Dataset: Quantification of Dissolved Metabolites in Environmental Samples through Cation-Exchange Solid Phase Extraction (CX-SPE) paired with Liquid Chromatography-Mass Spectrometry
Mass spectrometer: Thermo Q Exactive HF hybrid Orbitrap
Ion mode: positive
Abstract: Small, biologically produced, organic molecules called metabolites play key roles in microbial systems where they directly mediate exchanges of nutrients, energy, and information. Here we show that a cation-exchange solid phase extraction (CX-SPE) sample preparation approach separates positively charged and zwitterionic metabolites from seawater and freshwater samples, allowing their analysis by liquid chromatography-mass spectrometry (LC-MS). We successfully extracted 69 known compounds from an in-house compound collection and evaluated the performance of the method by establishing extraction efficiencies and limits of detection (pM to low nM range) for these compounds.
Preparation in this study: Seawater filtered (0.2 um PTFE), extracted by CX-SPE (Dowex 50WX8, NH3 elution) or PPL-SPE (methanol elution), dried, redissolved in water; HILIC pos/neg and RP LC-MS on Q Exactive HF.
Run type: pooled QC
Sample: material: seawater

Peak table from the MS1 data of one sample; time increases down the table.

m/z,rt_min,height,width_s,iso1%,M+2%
122.060,10.76,1.7e4,36,-,-
398.125,10.77,2.2e4,31,-,-
233.124,10.77,2.0e4,12,-,-
198.149,10.77,1.8e4,186,-,-
175.071,10.79,2.5e4,12,-,-
70.041,10.81,1.7e4,17,-,-
135.055,10.81,1.7e4,62,-,-
137.038,10.82,1.7e4,12,-,-
94.078,10.84,2.0e4,13,-,-
84.045,10.85,1.1e5,24,-,-
84.081,10.85,2.4e4,54,-,-
114.055,10.85,2.1e4,63,-,-
141.074,10.85,2.0e4,11,-,-
105.045,10.87,8.6e4,16,-,-
169.058,10.87,7.1e4,22,-,-
124.039,10.87,5.1e4,12,-,-
141.066,10.89,1.9e4,39,-,-
148.112,10.89,1.8e4,29,-,-
103.051,10.89,1.7e4,13,-,-
136.076,10.90,1.7e4,49,-,-
185.165,10.90,1.7e4,42,-,-
174.087,10.92,4.5e4,47,-,-
105.045,10.95,8.2e4,4,-,-
345.078,10.95,4.8e4,23,-,-
133.064,10.95,2.7e4,59,-,-
106.053,11.02,5.0e4,64,-,-
67.030,11.02,1.8e4,28,-,-
167.154,11.04,1.9e4,135,-,-
430.023,11.05,2.1e4,19,-,-
158.986,11.05,1.7e4,21,-,-
117.055,11.08,6.3e4,11,-,-
664.117,11.10,3.4e4,25,-,-
157.134,11.10,1.8e4,100,-,-
209.154,11.12,1.8e4,96,-,-
105.045,11.16,8.0e4,18,-,-
198.060,11.18,2.7e4,13,-,-
170.118,11.18,1.9e4,396,-,-
200.968,11.18,1.7e4,97,-,-
133.074,11.23,4.0e4,10,-,-
159.113,11.23,1.7e4,15,-,-
114.066,11.25,6.4e4,12,-,-
130.098,11.25,2.7e4,6,-,-
114.103,11.25,2.6e4,20,-,-
170.093,11.25,1.8e4,7,-,-
160.108,11.25,1.8e4,9,-,-
227.127,11.25,1.8e4,25,-,-
280.092,11.28,7.4e4,12,-,-
249.096,11.28,6.1e4,12,-,-
150.014,11.28,4.3e4,13,-,-
291.069,11.28,2.2e4,45,-,-
210.087,11.28,1.9e4,9,-,-
121.029,11.28,1.9e4,144,-,-
230.096,11.29,1.2e5,11,-,-
88.040,11.29,6.0e4,17,-,-
104.107,11.29,5.4e4,19,-,-
252.078,11.29,3.5e4,11,-,-
355.074,11.31,5.0e4,30,-,-
217.129,11.31,1.9e4,12,-,-
225.087,11.31,1.7e4,17,-,-
151.062,11.34,1.9e4,8,-,-
369.101,11.34,1.8e4,41,-,-
375.037,11.36,2.3e5,17,13,-
348.070,11.36,6.4e4,16,-,-
431.033,11.36,4.6e4,16,-,-
352.059,11.36,4.0e4,17,-,-
474.997,11.36,2.8e4,17,-,-
810.133,11.36,2.7e4,50,-,-
245.107,11.36,2.4e4,11,-,-
250.178,11.36,2.1e4,161,-,-
564.144,11.36,2.0e4,16,-,-
453.015,11.37,4.0e4,17,-,-
141.047,11.39,5.1e4,34,-,-
397.020,11.41,7.9e4,17,-,-
419.001,11.41,2.4e4,17,-,-
149.060,11.41,1.7e4,15,-,-
133.063,11.42,1.9e4,7,-,-
98.985,11.44,1.8e4,63,-,-
150.112,11.47,1.7e4,31,-,-
210.998,11.49,2.1e4,20,-,-
266.123,11.50,3.3e4,19,-,-
133.063,11.50,2.1e4,21,-,-
169.002,11.50,1.7e4,44,-,-
214.984,11.52,2.6e4,167,-,-
131.162,11.54,2.0e4,12,-,-
245.079,11.55,5.5e4,232,-,-
179.065,11.62,3.3e4,41,-,-
154.017,11.62,2.3e4,16,-,-
76.040,11.63,1.1e5,12,-,-
242.223,11.66,2.4e4,47,-,-
214.006,11.66,1.8e4,14,-,-
105.045,11.68,7.1e4,4,-,-
217.082,11.70,2.6e4,22,-,-
371.092,11.70,1.9e4,86,-,-
140.038,11.71,1.1e5,18,-,-
130.050,11.71,8.9e4,21,-,-
216.095,11.71,2.2e4,130,-,-
269.062,11.71,2.1e4,26,-,-
84.045,11.73,7.3e4,23,-,-
112.062,11.73,6.8e4,22,-,-
192.024,11.73,2.5e4,20,-,-
85.051,11.73,2.0e4,25,-,-
184.002,11.73,1.8e4,20,-,-
212.053,11.75,4.7e4,22,-,-
120.056,11.75,3.3e4,20,-,-
144.077,11.75,3.1e4,16,-,-
97.051,11.75,2.0e4,21,-,-
162.020,11.75,2.0e4,13,-,-
141.066,11.75,2.0e4,46,-,-
137.082,11.75,1.9e4,13,-,-
87.045,11.76,1.6e5,11,-,-
190.071,11.76,5.3e4,20,-,-
69.034,11.76,2.7e4,12,-,-
70.041,11.78,2.0e4,19,-,-
189.114,11.78,1.9e4,99,-,-
132.077,11.80,4.4e4,11,-,-
100.076,11.81,1.8e5,130,-,-
103.051,11.81,5.9e4,11,-,-
230.916,11.81,3.4e4,86,-,-
360.150,11.83,9.6e4,14,14,-
387.087,11.83,2.3e4,36,-,-
396.916,11.83,2.2e4,101,-,-
133.063,11.86,1.9e4,5,-,-
105.045,11.90,7.8e4,13,-,-
279.903,11.91,1.8e4,74,-,-
220.067,11.93,2.0e4,14,-,-
198.085,11.96,2.0e5,13,-,-
105.045,11.96,6.8e4,4,-,-
117.103,12.00,1.9e4,32,-,-
276.895,12.00,1.7e4,53,-,-
114.055,12.00,1.7e4,70,-,-
134.045,12.01,1.1e5,15,-,-
178.009,12.01,3.9e4,16,-,-
199.991,12.01,2.6e4,17,-,-
88.040,12.03,2.1e4,22,-,-
347.138,12.03,2.0e4,28,-,-
131.163,12.04,1.9e4,107,-,-
278.903,12.06,1.0e5,97,-,-
218.936,12.06,7.1e4,89,-,-
105.045,12.06,7.0e4,11,-,-
240.918,12.06,2.9e4,74,-,-
208.934,12.06,2.8e4,83,-,-
378.863,12.06,2.1e4,73,-,-
382.877,12.08,2.4e4,137,-,-
322.910,12.13,2.3e4,115,-,-
338.870,12.13,1.8e4,106,-,-
400.888,12.16,4.9e4,109,-,-
294.952,12.18,7.0e4,250,-,-
161.129,12.18,4.4e4,171,-,-
103.062,12.18,3.9e4,24,-,-
241.031,12.18,3.2e4,16,-,-
322.867,12.18,2.2e4,58,-,-
300.885,12.19,5.9e4,56,-,-
106.053,12.19,4.0e4,140,-,-
336.862,12.21,1.8e4,95,-,-
273.119,12.23,5.5e4,12,-,-
118.061,12.23,3.4e4,6,-,-
587.249,12.23,3.1e4,72,-,-
356.881,12.23,3.1e4,58,-,-
335.978,12.23,2.0e4,203,-,-
399.891,12.23,1.7e4,35,-,-
105.045,12.24,6.4e4,13,-,-
201.033,12.24,6.4e4,10,-,-
317.056,12.24,4.4e4,13,-,-
362.023,12.24,3.2e4,67,-,-
209.043,12.24,2.9e4,16,-,-
202.934,12.24,2.0e4,65,-,-
186.912,12.24,1.9e4,72,-,-
367.992,12.26,6.0e4,14,-,-
157.170,12.26,2.1e4,85,-,-
302.020,12.26,1.9e4,12,-,-
275.278,12.26,1.8e4,94,-,-
389.973,12.28,4.0e4,14,-,-
344.014,12.28,2.4e4,12,-,-
133.063,12.28,1.9e4,26,-,-
158.045,12.28,1.8e4,12,-,-
198.037,12.32,6.0e4,13,-,-
176.055,12.36,4.5e4,12,-,-
340.882,12.36,2.2e4,35,-,-
133.064,12.36,1.9e4,53,-,-
354.012,12.38,5.2e4,16,-,-
560.079,12.38,4.7e4,15,-,-
356.009,12.38,2.1e4,13,-,-
112.040,12.38,1.7e4,43,-,-
98.985,12.39,3.4e4,19,-,-
105.045,12.42,6.8e4,16,-,-
296.052,12.42,3.5e4,36,-,-
318.900,12.42,2.1e4,13,-,-
226.905,12.42,1.9e4,44,-,-
168.029,12.44,1.2e5,20,-,-
274.910,12.44,6.3e4,46,-,-
140.959,12.44,5.9e4,102,-,-
250.892,12.44,2.1e4,49,-,-
226.936,12.44,1.7e4,26,-,-
292.876,12.46,3.2e4,39,-,-
173.021,12.46,1.8e4,13,-,-
190.011,12.47,2.1e4,19,-,-
163.050,12.49,1.7e4,11,-,-
349.018,12.52,3.7e4,14,-,-
378.111,12.57,3.0e4,14,-,-
466.991,12.57,1.9e4,123,-,-
189.005,12.64,1.9e5,14,-,-
365.106,12.64,1.7e5,17,14,-
435.105,12.64,6.8e4,12,-,-
228.997,12.64,6.5e4,15,-,-
379.150,12.64,3.5e4,11,-,-
296.045,12.64,3.4e4,18,-,-
294.969,12.64,2.8e4,15,-,-
543.162,12.64,2.3e4,9,-,-
239.070,12.64,2.1e4,15,-,-
457.087,12.64,1.9e4,14,-,-
246.964,12.64,1.9e4,16,-,-
333.038,12.64,1.9e4,10,-,-
167.023,12.65,1.3e5,13,-,-
224.972,12.65,4.5e4,16,-,-
571.151,12.65,2.5e4,7,-,-
329.014,12.65,2.2e4,11,-,-
539.137,12.65,1.9e4,7,-,-
374.086,12.65,1.9e4,13,-,-
376.142,12.67,2.1e5,11,-,-
371.187,12.67,1.4e5,11,-,-
399.128,12.67,1.3e5,13,-,-
588.232,12.67,8.3e4,9,-,-
393.120,12.67,7.4e4,11,-,-
181.033,12.67,6.9e4,276,-,-
461.128,12.67,5.5e4,12,-,-
337.153,12.67,4.6e4,11,-,-
521.180,12.67,3.7e4,9,-,-
89.042,12.67,2.9e4,10,-,-
124.006,12.67,2.3e4,11,-,-
527.159,12.67,2.1e4,15,-,-
307.031,12.67,2.1e4,10,-,-
195.013,12.67,1.9e4,10,-,-
184.980,12.69,1.4e5,15,-,-
162.998,12.69,9.3e4,14,-,-
127.025,12.69,9.1e4,12,-,-
216.995,12.69,8.8e4,13,-,-
170.012,12.69,5.9e4,11,-,-
608.089,12.69,4.9e4,13,22,-
223.075,12.69,4.9e4,13,-,-
483.110,12.69,4.7e4,15,-,-
374.195,12.69,2.7e4,11,-,-
398.125,12.69,2.6e4,12,-,-
399.144,12.69,2.5e4,15,-,-
517.155,12.69,2.2e4,8,-,-
400.093,12.69,2.0e4,13,-,-
437.101,12.69,2.0e4,14,-,-
350.995,12.69,1.7e4,9,-,-
245.057,12.69,1.7e4,14,-,-
172.024,12.70,2.2e4,11,-,-
587.750,12.70,2.1e4,37,-,-
630.070,12.70,1.8e4,8,-,-
238.976,12.72,4.8e4,13,-,-
213.976,12.72,2.3e4,12,-,-
290.944,12.73,2.3e4,17,-,-
145.986,12.79,2.5e4,353,-,-
300.885,12.87,5.0e4,82,-,-
190.993,12.87,2.1e4,11,-,-
105.045,12.93,6.5e4,13,-,-
322.867,12.93,1.8e4,79,-,-
126.970,12.95,2.2e4,36,-,-
158.118,12.95,1.9e4,44,-,-
296.052,13.00,3.9e4,81,-,-
252.025,13.00,3.1e4,81,-,-
129.957,13.01,2.5e4,83,-,-
202.934,13.01,2.4e4,81,-,-
294.033,13.01,1.9e4,32,-,-
207.105,13.06,1.7e4,13,-,-
140.986,13.11,5.5e4,45,-,-
78.956,13.11,4.2e4,213,-,-
362.023,13.16,3.6e4,80,-,-
402.016,13.18,1.9e4,46,-,-
402.883,13.21,2.1e4,83,-,-
184.028,13.21,1.8e4,10,-,-
234.918,13.23,1.9e5,84,-,-
105.045,13.23,6.5e4,16,-,-
292.876,13.23,3.6e4,81,-,-
216.000,13.23,2.6e4,11,-,-
314.018,13.23,1.7e4,79,-,-
155.154,13.24,4.9e4,27,-,-
100.076,13.32,1.5e5,7,-,-
105.045,13.32,6.5e4,12,-,-
200.975,13.36,2.3e4,26,-,-
250.892,13.39,3.2e4,83,-,-
178.993,13.41,3.0e4,25,-,-
226.905,13.49,2.2e4,84,-,-
291.130,13.50,6.6e4,12,-,-
87.045,13.52,1.2e5,20,-,-
329.085,13.57,2.2e4,14,-,-
242.223,13.57,1.7e4,54,-,-
105.045,13.62,5.9e4,5,-,-
340.882,13.62,3.7e4,81,-,-
184.920,13.62,2.1e4,84,-,-
540.211,13.64,2.2e4,52,-,-
396.916,13.64,1.7e4,60,-,-
186.912,13.67,2.2e4,91,-,-
144.927,13.69,1.9e5,87,-,-
290.884,13.69,2.4e4,77,-,-
584.089,13.70,4.4e4,11,-,-
405.010,13.70,2.7e4,11,-,-
378.901,13.70,1.8e4,67,-,-
589.044,13.72,2.0e4,9,-,-
438.842,13.72,1.9e4,47,-,-
380.874,13.72,1.7e4,50,-,-
246.965,13.75,3.8e4,13,-,-
305.048,13.75,1.8e4,16,-,-
179.035,13.77,1.4e5,242,-,-
274.910,13.77,9.7e4,83,-,-
268.947,13.78,2.8e4,12,-,-
105.045,13.82,6.2e4,21,-,-
122.007,13.82,6.0e4,122,-,-
125.082,13.83,1.4e5,265,-,-
292.908,13.83,2.4e4,57,-,-
296.918,13.87,2.7e4,77,-,-
318.900,13.87,2.4e4,82,-,-
168.946,13.88,1.4e5,86,-,-
364.065,13.92,2.4e4,14,-,-
422.868,13.93,1.7e4,79,-,-
351.938,13.95,2.0e4,109,-,-
374.903,13.98,3.3e4,58,-,-
186.944,14.00,7.9e4,83,-,-
226.937,14.00,3.4e4,71,-,-
230.916,14.00,3.3e4,36,-,-
120.972,14.02,4.6e4,86,-,-
270.885,14.02,2.4e4,39,-,-
452.881,14.03,3.7e4,79,-,-
375.937,14.03,2.8e4,87,-,-
209.013,14.03,2.1e4,73,-,-
178.986,14.10,3.5e4,80,-,-
202.922,14.10,1.9e4,103,-,-
193.002,14.13,4.0e4,82,-,-
232.926,14.13,3.9e4,11,-,-
194.997,14.13,1.8e4,98,-,-
306.920,14.18,2.0e4,11,-,-
364.935,14.20,2.5e4,17,-,-
326.905,14.20,2.1e4,18,-,-
352.929,14.20,1.8e4,10,-,-
268.947,14.21,2.3e5,16,7,-
286.957,14.21,4.6e4,14,-,-
304.923,14.21,4.1e4,17,-,-
388.896,14.21,3.9e4,17,-,-
284.920,14.21,3.7e4,15,-,-
309.973,14.21,3.5e4,16,-,-
348.050,14.21,3.0e4,12,-,-
694.916,14.21,3.0e4,9,-,-
486.915,14.21,2.9e4,9,-,-
305.989,14.21,2.7e4,14,-,-
444.003,14.21,1.7e4,8,-,-
470.941,14.23,2.3e5,10,20,8
287.991,14.23,2.2e5,14,11,-
308.939,14.23,1.1e5,16,-,-
366.914,14.23,7.9e4,15,-,-
458.053,14.23,6.8e4,14,21,-
448.959,14.23,6.7e4,8,-,-
262.939,14.23,5.5e4,13,-,-
374.912,14.23,3.7e4,12,-,-
492.923,14.23,3.3e4,11,-,-
465.985,14.23,3.2e4,10,45,-
682.028,14.23,2.2e4,10,-,-
115.964,14.23,1.9e4,83,-,-
558.887,14.25,2.2e4,15,-,-
414.929,14.25,1.9e4,10,-,-
92.071,14.26,2.8e4,238,-,-
214.984,14.29,2.4e4,58,-,-
96.056,14.31,6.1e4,18,-,-
105.045,14.31,5.9e4,29,-,-
207.018,14.31,4.5e4,86,-,-
107.061,14.31,4.1e4,14,-,-
85.051,14.31,2.3e4,25,-,-
106.066,14.31,1.9e4,15,-,-
112.062,14.33,8.8e4,18,-,-
120.056,14.33,3.4e4,18,-,-
122.060,14.33,2.0e4,121,-,-
141.983,14.33,1.9e4,102,-,-
108.045,14.33,1.9e4,25,-,-
100.076,14.34,1.9e5,93,-,-
120.081,14.34,1.8e4,19,-,-
322.910,14.34,1.7e4,12,-,-
97.051,14.36,2.0e4,26,-,-
208.934,14.38,2.6e4,51,-,-
274.910,14.39,5.5e4,16,-,-
297.960,14.39,2.1e4,68,-,-
296.052,14.39,1.7e4,12,-,-
70.041,14.41,2.4e4,19,-,-
252.025,14.41,1.8e4,18,-,-
374.903,14.42,3.1e4,14,-,-
280.984,14.42,1.7e4,120,-,-
196.941,14.44,2.8e4,22,-,-
133.064,14.44,1.7e4,66,-,-
362.023,14.44,1.7e4,15,-,-
156.948,14.46,5.8e4,23,-,-
313.143,14.46,2.3e4,266,-,-
340.882,14.46,2.0e4,16,-,-
257.968,14.46,1.7e4,49,-,-
193.090,14.51,2.0e5,19,10,-
131.070,14.51,5.9e4,20,-,-
310.877,14.51,3.4e4,20,-,-
376.008,14.51,2.7e4,18,-,-
222.879,14.51,2.2e4,19,-,-
204.913,14.55,1.6e5,20,-,-
270.885,14.55,5.6e4,20,-,-
